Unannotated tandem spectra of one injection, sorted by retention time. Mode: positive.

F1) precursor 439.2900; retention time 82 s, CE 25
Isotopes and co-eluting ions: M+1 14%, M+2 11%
strong (>30%): 233.051 215.040
medium (5-30%): 439.290 388.923 370.911 345.176 327.165 205.055 202.078 187.045

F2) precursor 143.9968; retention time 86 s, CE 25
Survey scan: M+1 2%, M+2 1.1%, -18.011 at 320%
strong (>30%): 84.960
medium (5-30%): 120.981 120.032 102.970 102.022 98.060 56.965
weak (<5%): 70.065

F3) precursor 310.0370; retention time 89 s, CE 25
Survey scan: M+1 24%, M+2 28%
strong (>30%): 310.037
medium (5-30%): 293.109 292.027 282.042 274.017 258.964 245.994 236.036 202.078 106.951

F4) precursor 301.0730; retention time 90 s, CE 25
strong (>30%): 301.073
medium (5-30%): 283.162 283.062 265.851 265.052 205.103 202.078 190.989 118.971 76.979

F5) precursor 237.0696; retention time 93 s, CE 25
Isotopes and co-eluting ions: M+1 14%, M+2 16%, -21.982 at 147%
strong (>30%): 237.070
medium (5-30%): 202.078 154.154 121.912 90.977

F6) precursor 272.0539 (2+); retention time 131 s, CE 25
strong (>30%): 202.078 201.360 173.543 75.044
medium (5-30%): 337.875 277.000 250.621 234.990 198.969 136.796

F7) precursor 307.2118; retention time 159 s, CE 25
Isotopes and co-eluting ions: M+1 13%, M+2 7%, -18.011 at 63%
strong (>30%): 307.212 239.113 171.014
medium (5-30%): 289.202 223.118 221.102 202.078 172.014 155.019 153.003

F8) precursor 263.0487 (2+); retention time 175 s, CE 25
strong (>30%): 202.078 198.968 192.105 186.968 173.544 150.938 138.055 112.379 111.102 75.044

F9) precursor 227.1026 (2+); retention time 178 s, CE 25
strong (>30%): 227.103 162.022 116.071
medium (5-30%): 291.185 202.078 169.097 136.575 84.044 72.081 70.065

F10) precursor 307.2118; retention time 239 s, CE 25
strong (>30%): 307.212 239.113 171.014
medium (5-30%): 223.118 207.966 202.078 172.014 155.019 145.966
weak (<5%): 240.115

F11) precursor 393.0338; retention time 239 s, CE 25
strong (>30%): 275.008 174.991 150.027 149.023
medium (5-30%): 276.011 202.078 193.002 167.034 156.981 71.086

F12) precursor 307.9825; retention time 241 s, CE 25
strong (>30%): 239.113 190.964 171.014
medium (5-30%): 290.980 272.969 240.114 223.118 207.966 172.014 155.019

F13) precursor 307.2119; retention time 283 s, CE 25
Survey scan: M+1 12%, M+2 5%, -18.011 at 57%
strong (>30%): 307.212 239.113 171.014 153.003
medium (5-30%): 289.201 223.118 221.102 202.078 172.014 155.019

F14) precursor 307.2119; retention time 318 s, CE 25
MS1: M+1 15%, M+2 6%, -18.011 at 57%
strong (>30%): 307.212 239.113 171.014
medium (5-30%): 240.114 223.118 202.078 172.014 155.019
weak (<5%): 153.003

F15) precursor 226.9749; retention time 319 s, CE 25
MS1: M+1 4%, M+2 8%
strong (>30%): 216.990 202.078 198.980 150.935 125.096 123.081 113.964 105.981 81.070 67.054

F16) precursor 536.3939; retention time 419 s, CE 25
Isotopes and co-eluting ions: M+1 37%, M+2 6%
strong (>30%): 166.086 120.081
medium (5-30%): 202.078 167.090

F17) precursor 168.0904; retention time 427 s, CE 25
strong (>30%): 121.084
medium (5-30%): 122.087 120.081 104.058

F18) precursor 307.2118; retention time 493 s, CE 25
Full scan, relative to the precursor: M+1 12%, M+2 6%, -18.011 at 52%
strong (>30%): 307.212 239.113 171.014
medium (5-30%): 223.118 202.078 172.014 155.019
weak (<5%): 240.115

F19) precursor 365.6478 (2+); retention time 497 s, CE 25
strong (>30%): 234.097 202.078 138.055
medium (5-30%): 455.187 216.086 204.086 186.075 173.544 168.065 126.055

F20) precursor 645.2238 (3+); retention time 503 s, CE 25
strong (>30%): 204.087
medium (5-30%): 484.014 420.059 369.087 205.090 202.078 186.076 173.549 173.541 168.065

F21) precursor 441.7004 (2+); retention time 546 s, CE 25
strong (>30%): 318.166 204.087 202.078 186.076 144.065 138.055 126.055
medium (5-30%): 476.236 300.156 168.066

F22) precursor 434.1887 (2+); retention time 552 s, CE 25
strong (>30%): 434.189
medium (5-30%): 435.689 169.097
weak (<5%): 699.281 425.185 413.184 379.175 202.078 201.069 127.087

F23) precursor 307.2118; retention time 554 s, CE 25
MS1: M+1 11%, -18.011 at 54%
strong (>30%): 307.212 239.113 171.014
medium (5-30%): 223.118 202.078 172.013 155.019
weak (<5%): 240.115

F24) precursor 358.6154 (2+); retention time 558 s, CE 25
strong (>30%): 434.189 410.189 358.616 162.022 120.011
medium (5-30%): 597.218 555.208 337.610 202.078 173.546

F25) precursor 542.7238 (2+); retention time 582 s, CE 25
strong (>30%): 810.349 809.343 606.264 542.726 276.108 202.078 186.076 168.065 138.055
medium (5-30%): 624.271

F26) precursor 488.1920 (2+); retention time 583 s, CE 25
strong (>30%): 276.108 204.087 186.076 138.055 126.055
medium (5-30%): 682.267 479.188 277.111 168.066 144.066

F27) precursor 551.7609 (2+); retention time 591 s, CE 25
strong (>30%): 397.209 204.087 202.078 186.076 150.932 144.065 138.055 126.055
medium (5-30%): 904.491 173.546

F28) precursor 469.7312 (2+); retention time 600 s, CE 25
strong (>30%): 532.299 229.155 204.087 186.076 126.055
medium (5-30%): 330.203 312.194 202.078 144.065 138.055

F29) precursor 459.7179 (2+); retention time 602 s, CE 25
strong (>30%): 512.271 204.087 186.076 144.065 126.055
medium (5-30%): 715.349 513.274 397.208 199.108 138.055

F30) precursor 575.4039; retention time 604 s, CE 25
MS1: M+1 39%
strong (>30%): 205.097 188.071
medium (5-30%): 206.101 202.078 189.074 146.060

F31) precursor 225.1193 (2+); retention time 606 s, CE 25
strong (>30%): 155.604
medium (5-30%): 328.212 284.186 227.040 156.106 144.102 113.964 107.086 105.000 85.028

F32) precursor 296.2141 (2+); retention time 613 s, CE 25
strong (>30%): 296.214
medium (5-30%): 435.315 434.311 158.118 116.071 98.096
weak (<5%): 416.301 318.227 299.062 238.173

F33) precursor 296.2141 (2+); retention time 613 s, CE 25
strong (>30%): 434.311 296.215
medium (5-30%): 435.314 416.301 318.228 299.062 158.118 136.062 116.071 98.096

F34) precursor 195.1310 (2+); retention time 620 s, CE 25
strong (>30%): 138.066 131.974 125.083 113.964 89.060 72.081
medium (5-30%): 248.152 132.589 126.091 110.060

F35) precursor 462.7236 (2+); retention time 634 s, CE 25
strong (>30%): 316.187 204.087 186.076 144.065 126.055
medium (5-30%): 518.284 317.191 202.078 173.545 138.055

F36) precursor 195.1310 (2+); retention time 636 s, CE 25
strong (>30%): 131.974 125.083 113.964
medium (5-30%): 265.178 248.152 138.066 126.091 124.076 89.060 72.081

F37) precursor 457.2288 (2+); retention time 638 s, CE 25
strong (>30%): 213.123
medium (5-30%): 620.347 298.040 214.127 204.087 202.078 186.076 169.133 138.055 116.070

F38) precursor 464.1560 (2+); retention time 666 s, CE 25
strong (>30%): 465.663 442.662 404.641 394.137 393.633 292.600 202.078 173.543 130.065 126.055

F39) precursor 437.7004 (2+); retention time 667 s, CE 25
strong (>30%): 671.317 213.123 204.087 126.055
medium (5-30%): 672.318 441.188 371.194 301.130 270.145 116.071

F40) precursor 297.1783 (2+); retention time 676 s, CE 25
strong (>30%): 299.062 291.185 180.102 167.090 166.086 121.084 120.081
medium (5-30%): 303.171 226.123 124.076

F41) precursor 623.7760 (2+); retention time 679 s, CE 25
strong (>30%): 551.252 550.750 439.220 204.087 126.055 116.070
medium (5-30%): 551.752 496.242 324.156 227.103

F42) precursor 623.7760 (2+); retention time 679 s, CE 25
strong (>30%): 551.252 550.750 126.055 116.070
medium (5-30%): 551.755 440.223 439.220 324.156 227.103 204.087

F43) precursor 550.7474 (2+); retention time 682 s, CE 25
strong (>30%): 126.055 116.070
medium (5-30%): 550.750 439.219 381.178 342.167 324.156 301.130 227.103 204.087

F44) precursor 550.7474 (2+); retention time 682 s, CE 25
strong (>30%): 126.055 116.070
medium (5-30%): 986.431 985.428 897.412 783.352 782.349 439.219 324.156 204.087

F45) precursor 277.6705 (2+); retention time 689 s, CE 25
strong (>30%): 358.176 277.672 215.630 215.128 213.923 206.615 202.078 176.605 126.091 72.081

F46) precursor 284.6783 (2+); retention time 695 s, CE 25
strong (>30%): 222.136
medium (5-30%): 343.166 284.678 239.149 222.638 202.078 183.613 126.091 86.096 84.081

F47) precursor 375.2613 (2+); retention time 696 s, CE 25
strong (>30%): 591.421 375.262
medium (5-30%): 592.423 434.312 296.214 202.078 158.118 116.107
weak (<5%): 573.412 127.075

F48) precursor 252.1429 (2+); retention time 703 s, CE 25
strong (>30%): 182.628 161.604 85.028
medium (5-30%): 338.233 202.078 183.129 162.112 148.597 105.000 81.070

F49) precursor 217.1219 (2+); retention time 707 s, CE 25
strong (>30%): 312.217 162.112 86.990 85.029
medium (5-30%): 313.220 270.170 109.101 109.065 105.001 81.070

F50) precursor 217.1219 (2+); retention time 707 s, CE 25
strong (>30%): 312.217 162.112 86.990 85.029
medium (5-30%): 313.220 270.170 109.101 109.065 105.001 81.070

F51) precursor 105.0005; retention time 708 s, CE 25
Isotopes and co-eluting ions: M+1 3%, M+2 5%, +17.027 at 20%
strong (>30%): 76.922 76.507 57.724 56.614 55.249 52.149 52.000

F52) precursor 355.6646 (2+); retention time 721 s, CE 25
strong (>30%): 355.665 343.165 295.155 202.078 124.076 122.027
medium (5-30%): 311.140 295.656 173.546 125.083

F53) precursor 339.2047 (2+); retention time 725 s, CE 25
strong (>30%): 339.205
medium (5-30%): 202.078 173.551 173.541 166.086 164.071 162.022 138.091 125.083 124.076

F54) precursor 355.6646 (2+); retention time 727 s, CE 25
strong (>30%): 343.165 295.155 124.076
medium (5-30%): 467.234 466.233 355.665 295.656 202.078 125.083 122.027

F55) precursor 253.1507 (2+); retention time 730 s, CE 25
strong (>30%): 384.274 202.078 183.636 162.612 155.604 150.936 150.930 109.101 95.085 85.028

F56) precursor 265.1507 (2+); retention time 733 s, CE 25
strong (>30%): 225.043 223.063 195.636 130.050
medium (5-30%): 202.078 174.612 150.933 136.076 91.054 85.028

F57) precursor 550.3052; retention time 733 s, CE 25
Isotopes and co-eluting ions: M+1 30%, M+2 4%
strong (>30%): 550.305 303.170 248.143 180.102
medium (5-30%): 304.173 249.146 202.078 181.105
weak (<5%): 250.139 124.076

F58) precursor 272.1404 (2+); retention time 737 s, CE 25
strong (>30%): 404.244 202.078 193.620 181.620 162.112 160.596 153.588 122.027 85.028
medium (5-30%): 173.544

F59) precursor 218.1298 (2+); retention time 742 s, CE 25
strong (>30%): 314.233 272.186 258.170 105.000 86.990 85.028
medium (5-30%): 315.236 202.078 195.127 153.937

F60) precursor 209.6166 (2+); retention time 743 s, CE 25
strong (>30%): 202.078 173.550 173.542 117.959 86.990 85.028
medium (5-30%): 314.232 272.186 165.882 93.923

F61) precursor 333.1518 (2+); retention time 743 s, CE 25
strong (>30%): 350.139 219.044 202.078 191.049 185.092 159.092 132.102 132.081 86.096
medium (5-30%): 272.175

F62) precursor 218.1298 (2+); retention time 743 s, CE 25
strong (>30%): 314.233 272.186 258.170 105.000 86.990 85.028
medium (5-30%): 315.237 202.078 195.127 162.112

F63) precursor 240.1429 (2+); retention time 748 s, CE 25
strong (>30%): 358.259 302.196 105.000 86.990 85.028
medium (5-30%): 359.263 316.212 288.181 162.112 95.086

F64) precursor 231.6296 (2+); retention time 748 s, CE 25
strong (>30%): 202.078 190.050 186.113 162.055 86.096
medium (5-30%): 150.935 150.914 105.001 101.024 85.029

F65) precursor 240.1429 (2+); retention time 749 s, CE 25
strong (>30%): 358.259 302.197 105.000 86.990 85.028
medium (5-30%): 359.262 288.181 162.112 111.044 101.060

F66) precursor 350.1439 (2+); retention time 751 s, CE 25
strong (>30%): 219.043 202.078 191.048 132.102 132.081 120.081 86.097
medium (5-30%): 332.126 219.076 173.541

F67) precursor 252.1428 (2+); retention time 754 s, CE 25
strong (>30%): 416.247 162.112 95.085 88.039 85.028
medium (5-30%): 417.250 246.134 191.633 169.105 81.070

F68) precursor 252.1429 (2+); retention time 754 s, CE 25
strong (>30%): 416.247 191.633 162.112 95.086 88.039 85.028
medium (5-30%): 274.165 179.588 169.104 144.102

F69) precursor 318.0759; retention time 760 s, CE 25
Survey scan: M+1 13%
strong (>30%): 301.156 299.140 258.205 202.078
medium (5-30%): 252.950 196.772 169.799 86.046 73.106 60.064

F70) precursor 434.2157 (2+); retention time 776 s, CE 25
strong (>30%): 440.177 303.170 180.102
medium (5-30%): 441.181 393.298 292.118 202.078 181.105 124.076
weak (<5%): 304.174

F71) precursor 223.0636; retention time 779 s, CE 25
strong (>30%): 177.127
medium (5-30%): 223.063 200.972 178.131 177.956 159.969 155.975 141.959 131.974 113.964

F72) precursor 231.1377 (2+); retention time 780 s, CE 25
strong (>30%): 374.236 340.248 202.078 186.614 173.545 171.120 162.113 144.567 88.039 85.028

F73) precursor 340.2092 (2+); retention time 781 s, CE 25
strong (>30%): 133.086 89.060
medium (5-30%): 202.078 177.112 173.544 155.099 124.081 124.076 102.067 80.054

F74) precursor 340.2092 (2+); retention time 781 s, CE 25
strong (>30%): 177.112 133.086 89.060
medium (5-30%): 202.078 173.543 125.084 124.081 124.076 102.068 80.055

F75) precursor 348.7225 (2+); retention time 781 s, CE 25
strong (>30%): 202.078 177.112 133.086 89.060
medium (5-30%): 520.905 308.213 307.213 150.936 105.145 102.067

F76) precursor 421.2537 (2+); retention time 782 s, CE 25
strong (>30%): 301.155 272.152 202.078 180.102 133.086 89.060
medium (5-30%): 298.168 177.112 173.546 166.086

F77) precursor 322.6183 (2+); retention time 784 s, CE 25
strong (>30%): 397.085 182.081 164.071 125.083 124.076
medium (5-30%): 398.088 259.011 202.078 173.544 110.060

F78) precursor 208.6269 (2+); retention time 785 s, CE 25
strong (>30%): 167.070 139.075
medium (5-30%): 208.627 168.074 117.959 84.960 73.028 67.054
weak (<5%): 125.986 85.029

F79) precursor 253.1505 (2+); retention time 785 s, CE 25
strong (>30%): 418.262 316.212 274.165 208.627 171.120 162.112 88.039 85.029
medium (5-30%): 419.265 155.604

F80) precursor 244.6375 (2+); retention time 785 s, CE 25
strong (>30%): 274.165 202.078 173.542 162.112 157.575 150.942 150.935 150.928 128.879 85.028

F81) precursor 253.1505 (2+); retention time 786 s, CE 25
strong (>30%): 418.262 316.212 208.627 171.120 162.112 88.039 85.029
medium (5-30%): 384.274 302.196 274.165

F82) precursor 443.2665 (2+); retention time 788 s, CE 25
strong (>30%): 177.112 133.086
medium (5-30%): 682.836 403.094 379.096 303.170 202.078 198.059 173.545 150.938

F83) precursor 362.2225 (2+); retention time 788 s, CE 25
strong (>30%): 177.112 133.086 89.060
medium (5-30%): 333.144 327.199 245.092 202.078 199.125 155.099 102.067

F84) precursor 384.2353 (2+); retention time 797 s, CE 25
strong (>30%): 177.112 133.086 89.060
medium (5-30%): 221.139 202.078 199.125 173.550 173.542 124.081 102.067

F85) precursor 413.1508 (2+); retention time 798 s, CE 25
strong (>30%): 704.276 585.271 584.261 583.256 283.126 274.121 253.116 239.118 122.027
medium (5-30%): 260.124

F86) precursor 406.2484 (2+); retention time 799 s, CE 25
strong (>30%): 202.078 177.112 133.086 89.060
medium (5-30%): 646.123 360.076 348.342 221.138 199.125 173.548

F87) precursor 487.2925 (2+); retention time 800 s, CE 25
strong (>30%): 487.295 177.112 133.086
medium (5-30%): 809.918 753.453 361.441 221.138 202.078 173.544 145.086

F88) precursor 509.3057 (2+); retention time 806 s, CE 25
strong (>30%): 177.112 133.086
medium (5-30%): 923.568 550.046 509.307 477.151 283.175 202.078 173.549 145.085

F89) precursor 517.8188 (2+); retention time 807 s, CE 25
strong (>30%): 509.813 509.307 202.078 133.086
medium (5-30%): 669.225 440.177 435.276 413.394 180.102 177.112

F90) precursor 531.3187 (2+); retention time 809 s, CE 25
strong (>30%): 133.086
medium (5-30%): 1044.506 531.321 371.229 202.078 177.112 173.552 173.542 145.086 131.070

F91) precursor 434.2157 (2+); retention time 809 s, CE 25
strong (>30%): 440.178 393.298 303.171 180.102
medium (5-30%): 441.181 310.129 309.177 301.154 274.107 202.078

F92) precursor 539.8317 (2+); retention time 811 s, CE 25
strong (>30%): 539.833 202.078 177.112 133.086
medium (5-30%): 1035.640 1017.609 532.321 290.914 173.547 145.109

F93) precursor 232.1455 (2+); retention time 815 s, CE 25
strong (>30%): 342.264 286.201 202.078 105.001 85.028
medium (5-30%): 343.268 272.185 258.171 209.143 86.990

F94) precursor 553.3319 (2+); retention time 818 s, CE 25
strong (>30%): 553.336 202.078 177.112 133.086
medium (5-30%): 873.719 283.176 258.157 221.138 173.545 150.930

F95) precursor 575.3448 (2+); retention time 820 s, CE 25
strong (>30%): 575.347 177.112 133.086
medium (5-30%): 901.824 611.539 459.281 239.149 221.139 202.078 145.086

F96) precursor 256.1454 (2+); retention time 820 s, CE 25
strong (>30%): 195.636 174.612 167.604 162.112 85.028
medium (5-30%): 160.596 147.588 144.102 95.085 88.039

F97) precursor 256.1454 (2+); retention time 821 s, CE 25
strong (>30%): 195.636 174.612 167.604 162.112 160.596 147.588 144.102 95.086 88.039 85.028

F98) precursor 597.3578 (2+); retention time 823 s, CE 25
strong (>30%): 177.112 133.086
medium (5-30%): 883.553 773.396 696.692 597.363 283.176 202.078 173.549 145.086

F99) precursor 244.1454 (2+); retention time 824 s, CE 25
strong (>30%): 400.252 162.112 155.604 88.039 85.028
medium (5-30%): 298.202 284.186 157.575 144.102 107.049

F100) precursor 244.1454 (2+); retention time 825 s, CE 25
strong (>30%): 400.252 235.632 162.112 155.604 88.039 85.028
medium (5-30%): 298.202 162.612 148.596 144.567

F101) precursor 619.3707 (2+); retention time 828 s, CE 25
strong (>30%): 177.112 133.086
medium (5-30%): 619.373 480.213 310.400 283.175 221.139 202.078 175.097 173.547

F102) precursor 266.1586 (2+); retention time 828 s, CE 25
strong (>30%): 246.134 227.040 226.043 202.078 162.113 152.016 113.964 109.101 88.040 85.028

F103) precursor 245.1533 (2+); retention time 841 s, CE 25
strong (>30%): 402.268 368.281 236.640 162.112 144.567 88.039 85.028
medium (5-30%): 258.170 202.078 199.152

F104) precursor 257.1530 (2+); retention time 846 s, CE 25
strong (>30%): 217.957 212.951 162.112 147.065 129.055 111.044 101.060 85.028
medium (5-30%): 202.078 88.039

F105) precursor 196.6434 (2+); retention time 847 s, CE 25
strong (>30%): 113.964
medium (5-30%): 154.990 131.974 90.948 72.937
weak (<5%): 85.028

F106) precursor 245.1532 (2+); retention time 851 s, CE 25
strong (>30%): 402.268 368.280 312.217 298.201 162.112 144.567 88.039 85.028
medium (5-30%): 284.186 258.170

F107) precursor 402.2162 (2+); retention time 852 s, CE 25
strong (>30%): 303.171 180.102 162.112
medium (5-30%): 501.263 402.217 396.217 381.202 339.675 322.128 199.151

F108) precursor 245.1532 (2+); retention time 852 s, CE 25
strong (>30%): 402.267 368.280 312.217 298.202 162.112 88.039 85.028
medium (5-30%): 284.186 199.152 144.567

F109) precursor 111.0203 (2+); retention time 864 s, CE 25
strong (>30%): 113.964 88.004 87.004
medium (5-30%): 131.974 115.964 99.512 98.512 97.009 89.507 77.999

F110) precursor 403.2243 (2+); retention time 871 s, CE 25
strong (>30%): 503.278 303.170 180.102 162.112
medium (5-30%): 403.224 398.232 381.202 340.683 322.129 280.173

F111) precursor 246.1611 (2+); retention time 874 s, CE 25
strong (>30%): 370.296 314.233 205.060 202.078 173.548 124.087 85.028
medium (5-30%): 223.159 105.001 86.990

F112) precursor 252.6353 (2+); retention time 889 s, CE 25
strong (>30%): 466.092 454.230 444.230 243.178 202.078 173.545 150.942 150.935 150.929 76.568

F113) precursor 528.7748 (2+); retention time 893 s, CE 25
strong (>30%): 528.777 466.736 466.235 404.194 403.692
medium (5-30%): 467.239 405.201 404.699 394.687 124.076

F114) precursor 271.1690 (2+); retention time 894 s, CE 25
strong (>30%): 277.217 271.169 240.233 237.447 205.650 202.078 173.548 139.114 85.029 83.944

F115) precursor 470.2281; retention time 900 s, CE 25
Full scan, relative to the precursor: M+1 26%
strong (>30%): 345.144
medium (5-30%): 470.228 346.148

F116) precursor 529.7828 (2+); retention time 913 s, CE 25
strong (>30%): 769.399 768.396 520.245 343.165 322.160 291.171 166.086
medium (5-30%): 521.248 344.171 322.662

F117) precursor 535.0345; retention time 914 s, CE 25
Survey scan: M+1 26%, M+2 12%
strong (>30%): 535.035 348.976 188.074
medium (5-30%): 349.980 347.969 302.988 301.981 293.958
weak (<5%): 202.078 144.084

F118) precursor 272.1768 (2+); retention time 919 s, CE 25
strong (>30%): 461.268 207.973 202.078 173.545 162.112 97.101 95.086 85.028 83.085
medium (5-30%): 144.567

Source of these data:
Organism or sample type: Homo sapiens
Instrument: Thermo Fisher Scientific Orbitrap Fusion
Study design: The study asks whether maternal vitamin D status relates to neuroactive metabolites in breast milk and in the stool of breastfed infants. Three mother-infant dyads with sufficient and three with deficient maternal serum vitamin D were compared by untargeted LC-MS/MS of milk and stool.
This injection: clinical group: maternal vitamin D sufficient (25-D >45 ng/mL); extract: methanol; material: infant stool; chromatography: Reversed phase; Phenomenex Luna C18 (100 mm x 1 mm, 3-micron, 100 angstrom Pore); sample source: Infant Stool MS Ionization
Project: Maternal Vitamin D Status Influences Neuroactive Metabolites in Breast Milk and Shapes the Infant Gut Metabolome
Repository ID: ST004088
